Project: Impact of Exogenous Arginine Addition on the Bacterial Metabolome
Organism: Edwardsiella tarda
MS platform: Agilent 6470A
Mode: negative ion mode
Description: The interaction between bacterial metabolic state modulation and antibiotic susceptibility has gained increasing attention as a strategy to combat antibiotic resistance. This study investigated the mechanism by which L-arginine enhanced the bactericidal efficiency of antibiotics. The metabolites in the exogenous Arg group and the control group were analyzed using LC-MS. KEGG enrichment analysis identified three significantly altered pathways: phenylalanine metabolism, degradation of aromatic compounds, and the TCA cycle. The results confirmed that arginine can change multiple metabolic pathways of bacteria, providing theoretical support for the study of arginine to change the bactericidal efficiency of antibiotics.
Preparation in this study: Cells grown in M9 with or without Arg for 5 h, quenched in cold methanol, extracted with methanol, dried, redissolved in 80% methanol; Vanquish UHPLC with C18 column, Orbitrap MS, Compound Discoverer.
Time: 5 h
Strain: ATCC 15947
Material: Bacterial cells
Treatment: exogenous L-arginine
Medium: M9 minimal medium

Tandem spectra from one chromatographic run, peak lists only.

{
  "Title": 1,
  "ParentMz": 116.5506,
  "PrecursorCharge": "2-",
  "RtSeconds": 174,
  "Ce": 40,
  "mz": [99.925],
  "intensity": [1000]
}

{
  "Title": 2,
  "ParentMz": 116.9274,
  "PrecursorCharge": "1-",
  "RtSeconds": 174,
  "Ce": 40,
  "mz": [99.925,100.925,116.928],
  "intensity": [168,15,1000]
}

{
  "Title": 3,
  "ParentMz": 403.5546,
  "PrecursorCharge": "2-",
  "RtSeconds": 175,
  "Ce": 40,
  "mz": [78.958,101.396,134.046,152.995,174.296,220.199,267.232,438.020],
  "intensity": [879,137,244,250,174,1000,784,151]
}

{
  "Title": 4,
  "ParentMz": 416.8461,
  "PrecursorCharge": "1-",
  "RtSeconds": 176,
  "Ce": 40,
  "mz": [99.924,101.987,186.141,233.058],
  "intensity": [1000,464,541,523]
}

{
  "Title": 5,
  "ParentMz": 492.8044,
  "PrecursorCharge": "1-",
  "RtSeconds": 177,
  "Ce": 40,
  "mz": [174.930,221.257,224.861,268.851,283.144,328.182,356.832],
  "intensity": [454,1000,751,717,457,485,726]
}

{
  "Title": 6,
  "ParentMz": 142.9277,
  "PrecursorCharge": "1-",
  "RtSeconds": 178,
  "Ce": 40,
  "mz": [50.354,54.845,64.404,75.008,84.324,91.772,99.924,113.925,135.272],
  "intensity": [156,177,167,1000,169,151,221,271,167]
}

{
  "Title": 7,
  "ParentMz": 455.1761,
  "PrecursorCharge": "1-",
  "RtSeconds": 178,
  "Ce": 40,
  "mz": [51.916,62.454,78.769,89.508,134.222,147.298,187.281,219.410,219.436,284.672],
  "intensity": [218,243,243,240,193,207,223,565,1000,262]
}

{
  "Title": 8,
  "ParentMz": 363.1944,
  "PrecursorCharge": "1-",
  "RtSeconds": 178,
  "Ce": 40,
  "mz": [99.925,115.919,115.969,116.927,144.922,158.939,202.928,224.808,224.829,227.201,282.704,290.125,301.090],
  "intensity": [1000,456,164,195,182,284,413,209,229,549,163,177,175]
}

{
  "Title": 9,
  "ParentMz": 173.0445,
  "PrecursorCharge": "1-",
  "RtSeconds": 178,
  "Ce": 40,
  "mz": [59.012,71.012,75.008,83.050,85.028,85.945,99.008,99.925,100.932,100.943,100.951,101.940,105.018,111.080,114.932,115.919,116.927,127.871,128.877,128.947,129.935,136.862,154.946],
  "intensity": [31,32,616,23,104,30,23,1000,80,47,30,27,50,94,28,694,618,29,553,40,27,31,212]
}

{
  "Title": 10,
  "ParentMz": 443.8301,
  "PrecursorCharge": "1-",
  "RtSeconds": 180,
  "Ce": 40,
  "mz": [113.152,158.068,224.815,349.208],
  "intensity": [525,404,1000,554]
}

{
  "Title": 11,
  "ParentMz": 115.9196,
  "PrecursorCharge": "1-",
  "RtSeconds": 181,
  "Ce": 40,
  "mz": [73.028,99.925,99.945,100.925,115.920],
  "intensity": [15,988,13,15,1000]
}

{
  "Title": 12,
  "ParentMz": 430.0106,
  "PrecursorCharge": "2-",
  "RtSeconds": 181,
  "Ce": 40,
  "mz": [60.277,61.629,78.958,86.848,126.238,203.247,220.378,233.117,274.600,275.786,301.863,355.570,397.185,598.486,710.216],
  "intensity": [91,97,1000,101,95,110,550,101,95,87,108,115,94,110,108]
}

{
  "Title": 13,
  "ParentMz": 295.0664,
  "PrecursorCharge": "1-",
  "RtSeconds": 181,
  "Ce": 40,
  "mz": [158.978,177.902,250.840,282.833],
  "intensity": [544,368,386,1000]
}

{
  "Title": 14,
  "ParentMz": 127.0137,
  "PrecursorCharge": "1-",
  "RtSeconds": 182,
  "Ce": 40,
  "mz": [71.012,86.023,98.071,99.007,127.013],
  "intensity": [53,89,36,55,1000]
}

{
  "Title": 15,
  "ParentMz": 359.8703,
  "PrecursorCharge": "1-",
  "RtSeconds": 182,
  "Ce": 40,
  "mz": [77.404,89.465,103.919,117.253,154.592,172.128,223.566,255.827],
  "intensity": [478,469,577,568,531,489,1000,536]
}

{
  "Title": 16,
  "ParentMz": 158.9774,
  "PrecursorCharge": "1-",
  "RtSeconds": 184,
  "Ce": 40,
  "mz": [59.013,61.987,68.994,69.033,70.998,75.007,78.998,86.993,97.065,99.008,99.925,102.987,114.987,115.920,122.893,127.869,130.982,131.984,139.992,141.867,158.977],
  "intensity": [18,19,29,21,72,27,15,157,52,28,31,400,83,20,21,65,1000,37,15,53,68]
}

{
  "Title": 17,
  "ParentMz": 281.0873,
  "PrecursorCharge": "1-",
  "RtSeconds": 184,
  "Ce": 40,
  "mz": [103.919,130.888,151.869,164.931,224.813,263.842],
  "intensity": [1000,478,346,658,703,391]
}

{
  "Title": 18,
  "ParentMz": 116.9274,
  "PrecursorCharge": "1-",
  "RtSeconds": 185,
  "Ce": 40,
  "mz": [99.925,100.925,116.928],
  "intensity": [174,16,1000]
}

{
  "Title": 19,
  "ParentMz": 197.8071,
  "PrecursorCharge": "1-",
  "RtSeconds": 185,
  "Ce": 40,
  "mz": [53.935,61.987,87.924,98.955,101.923,103.919,108.913,108.934,113.954,114.950,122.893,123.901,124.934,135.901,141.912,141.949,142.945,154.945,160.841,162.838,169.907,170.940,197.807],
  "intensity": [14,29,58,49,22,482,25,38,19,53,239,111,17,15,110,18,58,23,378,1000,95,30,742]
}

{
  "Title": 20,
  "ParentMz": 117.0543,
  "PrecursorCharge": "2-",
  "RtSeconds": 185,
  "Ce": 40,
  "mz": [99.925,100.925],
  "intensity": [1000,106]
}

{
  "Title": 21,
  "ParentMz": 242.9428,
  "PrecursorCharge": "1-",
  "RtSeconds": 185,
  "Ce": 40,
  "mz": [55.984,56.071,93.881,116.926,118.965,122.894,146.960,174.955,202.819,219.845],
  "intensity": [59,68,69,83,209,63,747,1000,61,395]
}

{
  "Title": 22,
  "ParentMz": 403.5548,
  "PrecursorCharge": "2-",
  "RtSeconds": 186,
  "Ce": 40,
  "mz": [78.958,87.744,109.568,134.046,145.544,152.995,167.412,208.764,217.721,221.614,221.640,267.232,303.440],
  "intensity": [1000,170,155,319,138,311,145,191,166,319,454,839,182]
}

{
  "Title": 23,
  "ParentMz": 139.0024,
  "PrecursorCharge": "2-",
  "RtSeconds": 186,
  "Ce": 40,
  "mz": [62.863,70.029,108.044,110.894,111.007,139.003,167.655,224.049],
  "intensity": [368,439,347,559,1000,641,368,903]
}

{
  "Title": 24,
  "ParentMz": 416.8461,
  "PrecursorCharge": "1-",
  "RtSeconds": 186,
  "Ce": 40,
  "mz": [69.094,74.104,99.925,177.971,330.296],
  "intensity": [634,703,1000,736,801]
}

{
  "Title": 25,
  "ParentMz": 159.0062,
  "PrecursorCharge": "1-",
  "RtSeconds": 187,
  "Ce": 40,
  "mz": [59.012,68.994,70.998,86.992,92.994,97.065,99.924,102.988,114.987,115.076,122.893,127.869,130.982,131.983,141.867,141.889,144.005],
  "intensity": [16,17,67,110,19,61,23,364,64,30,17,64,1000,47,26,21,23]
}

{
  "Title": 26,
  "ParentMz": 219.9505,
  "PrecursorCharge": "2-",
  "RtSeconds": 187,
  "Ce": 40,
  "mz": [51.566,54.960,70.541,103.919,106.007,124.891,129.866,130.874,151.273,161.856,161.945,166.866,184.876,201.835,202.887,224.821,370.708,423.568],
  "intensity": [90,109,82,359,85,89,1000,205,86,844,95,119,327,339,130,121,101,107]
}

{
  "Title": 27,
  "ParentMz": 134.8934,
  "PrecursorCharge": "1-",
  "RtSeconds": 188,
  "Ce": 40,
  "mz": [75.007,99.924,134.893],
  "intensity": [21,53,1000]
}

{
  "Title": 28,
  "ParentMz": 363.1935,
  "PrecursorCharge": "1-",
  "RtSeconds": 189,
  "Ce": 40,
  "mz": [99.925,115.919,158.938,202.927,224.805,224.827,227.201,294.830,344.865],
  "intensity": [1000,221,193,393,201,276,674,191,341]
}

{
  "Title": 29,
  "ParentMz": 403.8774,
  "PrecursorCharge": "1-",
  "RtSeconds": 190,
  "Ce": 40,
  "mz": [63.045,78.958,134.046,189.006,243.879,267.234],
  "intensity": [147,1000,303,143,167,664]
}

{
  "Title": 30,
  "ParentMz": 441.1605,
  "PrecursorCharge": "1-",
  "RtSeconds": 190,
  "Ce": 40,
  "mz": [101.501,110.011,115.806,198.930,220.649,220.675,288.488,394.084],
  "intensity": [261,257,281,306,1000,515,337,340]
}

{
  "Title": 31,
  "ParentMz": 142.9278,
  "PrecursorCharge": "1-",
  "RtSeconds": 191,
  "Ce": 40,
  "mz": [53.181,53.558,53.934,63.152,63.302,75.007,97.350,113.925],
  "intensity": [180,201,194,237,245,1000,291,263]
}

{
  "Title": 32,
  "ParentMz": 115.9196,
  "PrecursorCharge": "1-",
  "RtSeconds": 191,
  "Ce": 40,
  "mz": [73.028,99.925,99.945,100.925,115.920],
  "intensity": [18,1000,12,12,989]
}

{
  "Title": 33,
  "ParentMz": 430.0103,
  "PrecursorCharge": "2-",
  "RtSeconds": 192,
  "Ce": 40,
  "mz": [67.812,76.855,78.958,88.783,105.737,124.887,141.514,176.757,220.967,221.565,221.591,233.362,271.802,278.265,530.555,787.600,814.183],
  "intensity": [122,116,1000,112,136,140,120,129,110,220,374,116,123,117,134,131,173]
}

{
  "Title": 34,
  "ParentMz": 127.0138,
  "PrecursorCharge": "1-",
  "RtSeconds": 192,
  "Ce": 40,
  "mz": [57.006,63.039,70.939,86.023,99.007,100.039,127.013],
  "intensity": [38,42,45,108,42,80,1000]
}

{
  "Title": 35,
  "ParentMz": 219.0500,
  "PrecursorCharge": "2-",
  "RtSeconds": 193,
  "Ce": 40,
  "mz": [53.176,54.074,63.928,65.486,87.924,92.683,99.924,100.925,103.919,109.353,127.869,129.866,142.157,159.859,160.860,161.856,172.957,174.863,175.450,184.877,189.850,201.833,319.297],
  "intensity": [174,197,209,190,247,173,545,182,369,197,451,1000,222,286,246,918,225,334,182,247,575,411,234]
}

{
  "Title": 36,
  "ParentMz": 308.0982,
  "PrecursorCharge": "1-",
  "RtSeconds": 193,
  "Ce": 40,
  "mz": [53.984,87.007,87.924,103.919,161.870,173.870,175.849,181.897,183.912,189.864,193.860,195.877,217.860,220.172,224.816,226.211,239.901,243.880,249.811,251.827,261.890,263.867],
  "intensity": [132,327,400,889,117,141,252,339,385,188,394,209,262,132,263,129,152,976,194,137,1000,236]
}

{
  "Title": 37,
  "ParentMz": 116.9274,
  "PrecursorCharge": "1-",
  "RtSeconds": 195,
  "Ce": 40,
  "mz": [99.925,100.925,116.928],
  "intensity": [172,13,1000]
}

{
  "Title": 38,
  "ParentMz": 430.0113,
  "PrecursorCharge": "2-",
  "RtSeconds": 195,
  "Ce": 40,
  "mz": [73.811,77.867,78.958,117.225,167.834,208.782,218.705,218.759,224.812,251.862,440.173,679.006],
  "intensity": [143,139,1000,144,150,178,172,300,232,156,168,176]
}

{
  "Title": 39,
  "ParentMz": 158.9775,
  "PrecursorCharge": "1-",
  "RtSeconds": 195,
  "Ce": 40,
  "mz": [59.013,68.995,70.998,86.000,86.992,97.065,99.925,102.987,103.947,103.988,114.987,116.928,122.893,127.869,130.982,131.984,141.868,141.890,158.978],
  "intensity": [17,28,79,25,137,64,38,387,19,36,60,23,27,80,1000,47,48,27,65]
}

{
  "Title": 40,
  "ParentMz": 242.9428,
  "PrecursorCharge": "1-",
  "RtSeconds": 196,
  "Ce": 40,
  "mz": [82.017,110.079,116.927,118.965,146.960,174.955,218.975,219.002],
  "intensity": [65,61,118,256,1000,992,244,328]
}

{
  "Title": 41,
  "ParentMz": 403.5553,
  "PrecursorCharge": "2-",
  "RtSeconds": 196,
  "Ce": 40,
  "mz": [61.490,78.958,110.545,113.900,122.050,134.046,151.535,188.592,211.000,218.993,223.614,224.818,247.669,267.202,267.233,271.504,287.745,382.550,425.900,539.040,635.429],
  "intensity": [151,765,192,147,167,269,170,147,165,263,159,358,171,188,1000,173,175,206,175,216,182]
}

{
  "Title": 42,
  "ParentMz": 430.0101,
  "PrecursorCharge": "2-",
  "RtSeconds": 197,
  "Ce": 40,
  "mz": [67.277,73.887,75.838,78.958,146.632,208.085,219.674,410.307,781.075],
  "intensity": [144,117,115,1000,113,124,972,138,198]
}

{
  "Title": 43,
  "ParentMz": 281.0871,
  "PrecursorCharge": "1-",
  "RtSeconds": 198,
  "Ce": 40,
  "mz": [99.924,103.919,174.878,183.913,218.869,224.806,224.828],
  "intensity": [430,1000,457,408,458,398,620]
}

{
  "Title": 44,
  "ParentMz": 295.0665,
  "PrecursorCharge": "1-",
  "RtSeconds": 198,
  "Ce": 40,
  "mz": [60.075,62.016,73.975,110.930,136.932,158.978,181.981,190.131,224.811,250.842,252.744,282.831],
  "intensity": [240,243,257,298,286,467,265,279,387,371,324,1000]
}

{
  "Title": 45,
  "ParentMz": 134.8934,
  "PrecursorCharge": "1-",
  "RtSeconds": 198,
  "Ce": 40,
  "mz": [75.008,87.007,99.925,123.135,134.893],
  "intensity": [38,16,45,7,1000]
}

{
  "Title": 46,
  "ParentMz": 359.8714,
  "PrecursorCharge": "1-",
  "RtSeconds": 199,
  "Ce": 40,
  "mz": [103.919,142.005,150.989,166.202,174.831,180.789,224.823,233.877,276.120],
  "intensity": [610,565,496,610,453,488,1000,576,587]
}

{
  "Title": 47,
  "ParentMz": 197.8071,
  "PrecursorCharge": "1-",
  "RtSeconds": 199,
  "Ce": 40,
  "mz": [61.987,66.952,77.054,87.924,97.132,97.959,98.955,103.919,108.913,108.934,113.954,114.950,117.124,122.893,123.901,126.950,141.912,141.949,142.945,153.950,154.946,160.841,162.838,169.907,170.941,197.807],
  "intensity": [29,15,14,50,16,17,39,471,33,29,24,27,14,244,109,23,112,26,69,19,31,391,1000,88,25,896]
}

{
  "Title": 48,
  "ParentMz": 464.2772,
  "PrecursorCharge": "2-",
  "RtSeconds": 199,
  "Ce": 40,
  "mz": [119.487,154.922,219.643,219.669,242.009,267.234,409.250,424.414,464.276,619.073],
  "intensity": [176,159,241,1000,180,669,189,192,369,196]
}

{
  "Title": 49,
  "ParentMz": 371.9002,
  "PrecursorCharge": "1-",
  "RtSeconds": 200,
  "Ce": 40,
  "mz": [58.203,62.731,75.395,103.919,113.612,220.306,235.924,295.636,345.274],
  "intensity": [202,192,194,214,187,1000,722,230,209]
}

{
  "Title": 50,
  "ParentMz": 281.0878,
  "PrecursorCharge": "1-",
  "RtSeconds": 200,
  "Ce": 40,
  "mz": [103.919,115.920,128.877,150.041,164.930,174.879,178.872,262.893],
  "intensity": [670,466,317,1000,455,342,303,326]
}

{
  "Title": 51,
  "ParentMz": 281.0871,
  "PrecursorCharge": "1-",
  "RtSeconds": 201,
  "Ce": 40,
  "mz": [103.919,115.920,133.014,134.894,148.194,150.041,174.878,216.200,216.922,218.869,224.807,224.829,236.879,243.879,278.835],
  "intensity": [454,266,345,257,200,1000,250,226,263,328,311,308,333,262,239]
}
